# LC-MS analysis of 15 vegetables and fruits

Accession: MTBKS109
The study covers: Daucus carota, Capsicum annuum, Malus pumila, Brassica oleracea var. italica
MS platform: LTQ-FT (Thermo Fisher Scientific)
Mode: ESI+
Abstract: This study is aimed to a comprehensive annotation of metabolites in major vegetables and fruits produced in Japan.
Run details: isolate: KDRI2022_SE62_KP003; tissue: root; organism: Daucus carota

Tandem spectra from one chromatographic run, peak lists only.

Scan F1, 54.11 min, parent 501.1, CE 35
457.3:100 482.9:24 320.7:12 338.9:11 325.0:7 162.8:6 303.1:5 253.2:4 284.4:3 302.4:2 421.1:2 414.3:2 455.2:2 458.3:1 235.1:1 483.7:1 465.1:1 443.4:1

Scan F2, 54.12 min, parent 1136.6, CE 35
1117.6:100 590.0:31 940.5:6

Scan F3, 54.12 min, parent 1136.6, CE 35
759.4:100 1115.8:46 683.1:36 949.2:34 909.1:27 720.0:18 941.9:17 932.6:15 908.1:13 1093.9:12 1119.2:12

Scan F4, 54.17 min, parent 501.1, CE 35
457.2:100 483.0:12 339.0:10 320.5:7 162.9:4 482.1:4 415.2:4 302.9:3 321.2:3 324.6:3 325.2:2 253.0:2 338.2:2 465.2:2 271.2:2 295.3:1 370.2:1 355.0:1

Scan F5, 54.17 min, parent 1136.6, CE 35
1100.1:100 1091.3:44 697.2:39 808.1:25 834.5:20 1034.0:19 1044.4:16

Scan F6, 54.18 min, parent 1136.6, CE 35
1050.1:100 1093.7:86 1047.0:26

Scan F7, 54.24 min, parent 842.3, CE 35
648.0:100 486.0:89 468.2:35 393.2:20 339.0:18 357.0:8 842.2:6 798.5:5 323.2:4 839.4:4 810.9:3 410.3:3 796.9:3 381.5:3 823.5:3 411.0:2 648.6:2 697.7:2

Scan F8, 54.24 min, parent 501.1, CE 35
458.3:100 457.3:70 483.3:16 413.1:13 484.3:10 381.4:9 302.7:9 338.9:8 340.0:7 321.5:7 467.2:6 352.1:6 414.2:5 162.9:5 227.5:5 309.3:5 326.0:5 484.9:5

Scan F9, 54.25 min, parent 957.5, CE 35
881.4:100 687.8:93 899.1:88 305.2:71 697.7:69 874.6:66 864.8:36 938.9:36

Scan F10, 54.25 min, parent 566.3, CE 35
388.3:100 389.3:4 491.3:3 509.4:2 548.2:1 422.4:1

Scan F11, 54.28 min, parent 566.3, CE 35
388.2:100 389.3:4 491.3:2 548.3:2 509.3:1

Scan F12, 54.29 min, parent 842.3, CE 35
486.0:100 648.1:70 468.0:36 339.0:20 456.1:12 764.7:10 308.1:10 393.0:8 814.9:7 411.0:7 741.0:6 679.9:6 440.5:5 823.5:5 710.6:4 519.3:4 782.8:4 485.4:4

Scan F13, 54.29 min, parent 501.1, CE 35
458.2:100 457.2:72 485.2:45 492.3:22 400.3:19 483.4:14 248.2:14 338.7:10 320.9:9 270.9:9 413.4:9 484.2:8 478.5:8 325.8:8 250.1:7 285.6:7 460.6:7 163.1:7

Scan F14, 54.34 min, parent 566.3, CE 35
388.2:100 389.4:5 509.3:3 548.3:2 491.3:2 278.0:1 422.3:1

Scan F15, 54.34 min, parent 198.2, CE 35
82.9:100 96.9:96 107.0:74 121.0:67 94.9:57 80.8:53 92.9:47 110.9:46 180.0:44 68.9:41 78.9:39 99.9:39 128.1:37 113.9:35 85.9:30 66.9:22 108.9:22 124.9:20

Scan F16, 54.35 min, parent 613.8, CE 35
435.4:100 417.3:88 538.1:73 442.4:73 604.4:69 521.0:66 399.3:58 389.0:57 549.3:56 561.0:55 583.5:52 595.4:50 203.0:50 485.2:45 400.3:42 287.4:39 433.5:39 523.6:34

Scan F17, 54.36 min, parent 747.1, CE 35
582.5:100 692.2:87 723.0:84 727.9:71 698.1:68 437.0:59 729.3:57 680.3:56 688.3:50 587.4:49 716.3:48 703.4:45 585.4:39 613.1:38 362.2:38 657.4:32 584.2:30 709.5:28

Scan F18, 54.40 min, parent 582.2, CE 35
453.1:100 435.2:73 417.3:56 564.2:50 507.3:39 546.3:15 267.0:14 332.3:13 489.3:12 389.3:9 314.2:9 257.2:8 371.3:6 397.9:6 399.5:5 275.3:4 564.9:4 500.9:4

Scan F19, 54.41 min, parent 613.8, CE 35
595.3:100 485.4:46 596.2:40 473.1:34 577.0:29 569.9:21 538.2:21 539.4:21 553.3:20 589.3:20 582.1:16 557.2:16 356.5:16 520.7:15 581.3:14 402.3:14 613.7:14 554.5:14

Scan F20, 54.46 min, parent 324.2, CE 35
268.1:100 212.0:3 306.1:1

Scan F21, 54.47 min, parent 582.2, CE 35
453.2:100 435.2:45 564.2:37 507.2:30 417.2:29 546.2:14 489.4:13 314.1:12 332.1:10 291.2:8 269.2:7 290.2:7 389.2:6 241.0:5 257.1:5 349.9:5 285.1:5 308.3:4

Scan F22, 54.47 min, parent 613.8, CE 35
594.9:100 596.0:45 450.2:33 570.5:32 421.6:31 599.5:30 551.9:29 533.0:26 550.2:24 577.3:21 559.2:21 290.2:20 569.4:20 451.3:19 584.7:19 446.8:19 409.3:18 411.5:17

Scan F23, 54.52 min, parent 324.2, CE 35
268.1:100 212.1:3 306.1:1

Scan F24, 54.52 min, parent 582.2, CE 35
453.1:100 435.2:65 417.3:52 564.2:44 507.3:24 314.2:12 309.2:10 289.2:9 332.3:9 546.1:8 267.0:7 489.2:7 275.3:7 399.2:6 389.3:6 471.3:5 288.3:5 269.1:4

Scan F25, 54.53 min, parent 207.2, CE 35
151.0:100 133.0:54 144.9:38 88.9:24 189.1:18 165.0:9 179.0:7 166.0:4 161.0:3 123.0:3 147.0:3 148.9:3 163.0:2 100.9:2 107.0:2 176.8:2 119.0:2 163.9:2

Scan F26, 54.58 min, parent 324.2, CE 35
268.1:100 212.1:3 306.2:1

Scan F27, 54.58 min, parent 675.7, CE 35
656.5:100 639.6:100 589.1:81 644.9:81 616.8:66 638.6:61 621.1:60 658.1:53 628.7:52 643.3:50 657.2:47 427.4:39 475.3:35 341.0:33 571.3:31 663.3:28 513.6:26 635.1:19

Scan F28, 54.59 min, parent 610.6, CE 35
593.3:100 592.3:81 355.0:34 574.8:31 341.4:25 550.7:25 573.8:22 267.3:22 503.5:21 464.6:19 582.6:17 488.1:16 523.7:16 432.4:15 566.0:14 569.6:13 567.4:12 519.8:10

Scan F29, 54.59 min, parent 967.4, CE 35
868.7:100 891.0:94 739.6:66 676.6:66 751.4:66 846.5:62 575.6:58 818.8:50 622.9:44 639.5:36

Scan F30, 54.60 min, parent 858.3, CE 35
558.0:100 720.1:62 369.2:23 498.2:19 308.0:14 591.1:10 423.2:9 429.2:5 840.2:5 826.4:4 774.3:4 353.4:3 469.2:2 686.5:2 712.9:2 804.2:2 405.3:2 413.3:1

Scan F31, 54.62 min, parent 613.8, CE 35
595.3:100 596.2:62 578.3:49 589.0:28 542.6:26 449.9:18 427.2:18 357.1:17 438.1:15 517.6:13 365.3:13 540.0:11 341.4:11 593.6:10 558.2:10 343.7:10 397.2:10 369.4:10

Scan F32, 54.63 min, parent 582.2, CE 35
566.1:100 437.2:94 455.2:49 308.0:33 509.2:23 454.2:22 259.2:22 419.3:17 567.2:13 310.3:12 436.3:11 552.4:11 179.1:9 273.9:9 276.6:8 311.2:8 548.1:7 268.8:7

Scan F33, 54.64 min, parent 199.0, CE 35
82.9:100 181.0:70 96.9:56 106.9:52 110.9:49 68.9:49 94.8:46 80.8:45 121.0:44 92.9:41 113.9:36 157.8:34 99.9:29 128.1:25 171.0:25 71.9:23 157.1:21 180.2:21

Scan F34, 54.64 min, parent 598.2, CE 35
451.2:100 466.0:54 580.3:40 470.2:33 548.2:27 469.2:22 433.4:21 523.3:16 189.0:15 581.9:15 179.1:15 291.1:12 479.0:10 257.1:10 337.2:8 538.3:8 588.8:8 387.3:8

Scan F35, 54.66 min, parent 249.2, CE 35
173.0:100 114.9:30 230.9:20 116.9:14 175.0:9 203.0:7 100.9:5 193.1:5 221.0:3 191.0:3 208.0:2 207.1:2 123.0:2 206.2:2 153.0:2 188.9:1 133.0:1 213.0:1

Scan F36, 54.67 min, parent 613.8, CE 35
577.3:100 595.3:48 582.5:47 484.3:36 499.3:31 411.2:30 343.8:29 519.7:27 604.3:25 596.1:23 605.5:23 418.9:23 398.2:22 539.4:22 425.4:22 225.9:20 305.3:20 441.3:20

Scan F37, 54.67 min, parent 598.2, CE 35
451.2:100 466.1:62 469.3:34 580.4:23 470.2:22 309.1:17 562.2:16 523.3:15 337.1:15 274.1:12 458.1:12 179.0:12 299.2:12 257.1:12 566.3:11 468.7:10 535.0:9 236.0:9

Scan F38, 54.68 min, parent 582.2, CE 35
309.2:100 453.1:93 565.2:70 435.2:60 417.2:48 454.2:46 507.3:39 310.1:36 564.1:34 436.1:29 418.4:24 489.3:21 332.2:18 314.3:15 546.2:13 486.6:12 508.3:11 547.2:11

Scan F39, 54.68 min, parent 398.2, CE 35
380.0:100 362.2:26 275.1:14 226.0:14 334.3:9 381.1:8 293.1:8 198.0:7 143.0:6 180.0:5 292.3:5 258.4:5 363.2:5 253.7:4 167.0:4 152.0:4 157.0:4 308.3:4

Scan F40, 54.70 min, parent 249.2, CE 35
172.9:100 114.8:32 231.1:16 116.9:15 175.0:10 203.1:8 100.8:7 221.0:5 193.1:4 189.1:3 207.1:3 174.3:2 213.1:2 132.9:2 207.9:2 219.1:2 191.1:2 230.3:2

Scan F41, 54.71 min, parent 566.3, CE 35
388.2:100 389.2:3 491.1:1

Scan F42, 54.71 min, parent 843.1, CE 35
797.1:100 824.5:88 618.3:84 825.2:71 506.1:63 501.4:60 648.3:56 774.8:50 723.9:41 795.8:22 623.4:14

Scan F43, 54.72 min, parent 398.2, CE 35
380.2:100 362.2:36 379.4:20 226.0:15 275.1:15 292.9:11 143.1:10 197.7:7 151.9:6 363.2:5 376.2:5 277.2:5 215.0:5 254.0:5 247.2:4 259.3:4 357.1:4 150.0:4

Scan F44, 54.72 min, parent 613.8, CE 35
595.5:100 551.1:64 485.2:63 532.9:62 547.5:60 467.2:57 407.3:50 589.5:39 516.6:37 553.0:34 586.7:32 608.2:29 567.3:29 273.1:26 605.1:22 308.0:22 576.8:21 559.3:21

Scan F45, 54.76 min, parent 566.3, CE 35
388.3:100 389.2:3 548.2:2

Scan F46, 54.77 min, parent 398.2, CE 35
380.0:100 362.2:27 226.1:16 275.1:16 293.2:13 198.0:12 259.3:6 256.1:5 151.9:5 333.7:5 254.1:4 258.3:4 298.3:3 360.8:3 167.0:3 381.1:3 143.0:3 292.3:3

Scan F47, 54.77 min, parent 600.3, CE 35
453.3:100 308.1:87 179.0:57 471.0:39 582.1:34 368.2:30 293.3:24 275.1:13 233.1:11 291.1:7 468.2:7 525.4:5 333.3:5 397.3:5 583.2:5 507.2:3 564.4:3 466.8:3

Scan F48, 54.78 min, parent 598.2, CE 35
451.1:100 466.1:88 469.1:47 580.2:38 523.2:33 189.0:31 273.9:17 433.3:16 257.2:15 548.4:14 566.3:13 309.2:11 337.1:10 329.1:10 308.2:9 505.3:9 420.1:9 419.4:9

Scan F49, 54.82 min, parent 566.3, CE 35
388.2:100 389.3:5

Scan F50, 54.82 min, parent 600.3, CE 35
453.3:100 308.0:95 179.0:41 293.2:25 582.3:25 368.2:24 471.1:21 275.3:11 233.0:11 291.1:5 507.1:4 256.9:4 525.1:4 273.2:3 583.5:2 290.1:2 245.1:2 470.0:2

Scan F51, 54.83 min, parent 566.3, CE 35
388.3:100 389.3:35 549.3:1 548.3:1 509.2:1

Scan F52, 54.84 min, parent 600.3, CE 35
454.4:100 308.1:82 309.1:77 179.0:53 453.3:30 583.1:26 369.2:23 294.1:21 293.3:16 526.3:12 179.9:11 471.8:11 292.2:11 472.4:11 352.2:11 559.1:9 234.2:9 276.2:8

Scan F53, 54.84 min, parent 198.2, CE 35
96.9:100 82.9:99 120.9:59 107.0:57 80.8:57 94.9:54 68.9:51 110.9:47 180.0:47 93.0:43 114.0:39 100.0:34 71.8:24 128.0:22 85.9:21 163.1:21 125.0:19 78.9:19

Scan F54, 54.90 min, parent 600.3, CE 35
308.1:100 453.3:89 178.9:45 368.2:27 293.2:26 471.1:20 582.3:12 275.2:10 525.4:6 233.0:5 581.6:5 583.1:4 291.2:3 351.0:2 507.3:2 273.2:2 257.2:2 215.0:2

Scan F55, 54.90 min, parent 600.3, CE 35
454.4:100 308.1:47 309.0:42 178.9:27 472.1:25 180.0:23 583.2:21 369.1:13 453.1:11 294.2:11 291.3:10 437.6:9 526.4:9 292.2:9 293.4:9 276.2:8 471.1:6 309.6:6

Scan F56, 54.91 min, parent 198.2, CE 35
82.9:100 96.9:84 80.9:58 106.9:58 121.0:52 94.9:45 180.0:43 69.0:40 92.9:38 113.9:38 111.0:34 128.0:24 79.0:23 99.9:22 72.0:21 125.0:18 66.8:16 85.8:15

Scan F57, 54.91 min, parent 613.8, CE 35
595.3:100 577.4:89 596.3:47 585.9:43 531.0:28 484.3:26 449.4:26 568.9:22 341.2:22 467.2:20 485.4:19 312.8:18 345.1:17 584.8:16 402.9:16 525.1:16 441.5:16 391.3:15

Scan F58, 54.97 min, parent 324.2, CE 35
268.1:100 212.1:3 306.1:1

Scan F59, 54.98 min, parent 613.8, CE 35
595.3:100 538.9:31 604.4:27 467.1:24 349.3:22 593.5:22 386.3:19 308.2:16 596.2:15 564.2:14 466.0:14 605.9:13 427.1:11 586.4:11 589.4:9 553.2:9 355.0:9 570.6:8

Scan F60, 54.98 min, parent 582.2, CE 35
435.1:100 453.2:29 564.3:25 309.2:16 563.7:15 417.2:13 538.3:10 389.2:9 295.1:8 507.3:6 537.2:6 546.3:5 274.3:5 257.0:4 314.2:4 400.2:4 192.0:3 395.5:3

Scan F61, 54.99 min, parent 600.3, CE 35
454.4:100 309.2:65 308.1:58 179.0:57 583.2:54 472.2:44 453.2:23 546.9:23 526.5:20 565.3:20 584.2:18 294.1:17 180.1:16 525.5:15 523.0:15 369.2:14 436.2:9 556.9:9

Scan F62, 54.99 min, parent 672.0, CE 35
653.6:100 626.1:100 654.6:73 657.5:72 655.4:53 509.4:52 491.1:44 581.8:36 642.0:32 627.3:30 473.9:28 538.4:23 422.1:23 596.1:23 330.3:21 639.0:21 323.3:19 582.9:16

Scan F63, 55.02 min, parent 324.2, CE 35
268.1:100 212.1:3 306.2:1

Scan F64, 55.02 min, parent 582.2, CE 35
435.2:100 564.2:32 453.2:16 417.2:11 507.2:9 295.1:7 546.2:6 274.1:5 389.4:4 273.5:4 350.0:3 308.1:3 519.3:3 257.2:2 179.0:2 536.6:2 399.3:2 565.2:2

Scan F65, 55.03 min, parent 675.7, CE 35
642.9:100 657.4:86 596.6:70 326.2:57 607.7:50 537.2:38 658.9:35 572.4:35 613.0:33 503.3:31 629.2:30 663.1:30 422.9:29 587.8:28 411.6:24 578.3:20 667.3:18 465.0:18

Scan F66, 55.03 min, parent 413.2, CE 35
395.3:100 202.0:56 301.1:50 394.2:40 325.1:28 355.2:16 398.3:15 371.5:14 203.0:12 367.2:10 377.2:9 251.1:8 382.9:8 339.6:7 351.2:7 233.0:6 353.5:6 327.1:6

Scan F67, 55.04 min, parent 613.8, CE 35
595.1:100 596.0:45 474.2:42 551.2:39 493.4:27 528.4:26 293.2:24 397.5:23 467.5:22 312.9:21 421.4:20 564.1:19 555.4:18 593.3:17 582.3:17 552.6:16 316.8:15 484.3:15

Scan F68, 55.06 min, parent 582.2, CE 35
435.2:100 453.2:24 564.2:23 507.2:15 417.2:14 389.2:11 295.0:11 350.1:6 434.6:5 546.3:4 274.2:4 179.0:3 273.4:2 537.4:2 308.1:2 309.3:2 199.1:2 192.0:2

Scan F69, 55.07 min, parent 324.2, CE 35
268.1:100 212.1:3 306.1:1

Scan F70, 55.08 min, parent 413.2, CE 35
202.0:100 395.3:78 301.2:42 394.2:35 233.2:13 398.1:13 378.1:7 203.0:7 339.2:7 350.8:7 223.1:6 250.2:6 313.1:6 355.3:6 251.2:6 325.1:6 239.3:5 319.5:5

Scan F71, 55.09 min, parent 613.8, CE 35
595.2:100 545.0:59 485.2:49 435.2:40 592.6:37 569.2:36 517.9:32 563.9:30 604.9:26 532.8:26 327.1:24 582.6:23 295.1:23 418.4:21 293.1:21 409.1:20 335.2:18 231.1:17

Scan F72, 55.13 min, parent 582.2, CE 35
435.1:100 436.2:51 453.1:23 564.2:14 417.1:13 565.2:12 507.3:10 454.2:9 274.2:8 418.2:8 389.1:5 547.2:5 546.2:5 350.0:5 390.2:4 508.2:4 295.2:3 399.3:2

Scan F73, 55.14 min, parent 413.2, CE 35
395.3:100 202.0:92 301.2:87 394.3:84 398.1:29 353.1:18 355.2:16 372.0:15 332.1:15 365.3:15 203.0:15 253.2:13 295.2:12 367.4:12 233.0:11 371.4:11 319.1:11 377.3:11

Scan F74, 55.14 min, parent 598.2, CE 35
466.0:100 451.1:83 580.2:46 469.1:43 337.1:33 189.0:23 274.1:22 391.3:18 523.1:16 452.3:11 448.1:11 533.4:10 256.4:10 179.0:10 319.2:8 566.2:8 421.8:7 433.3:7
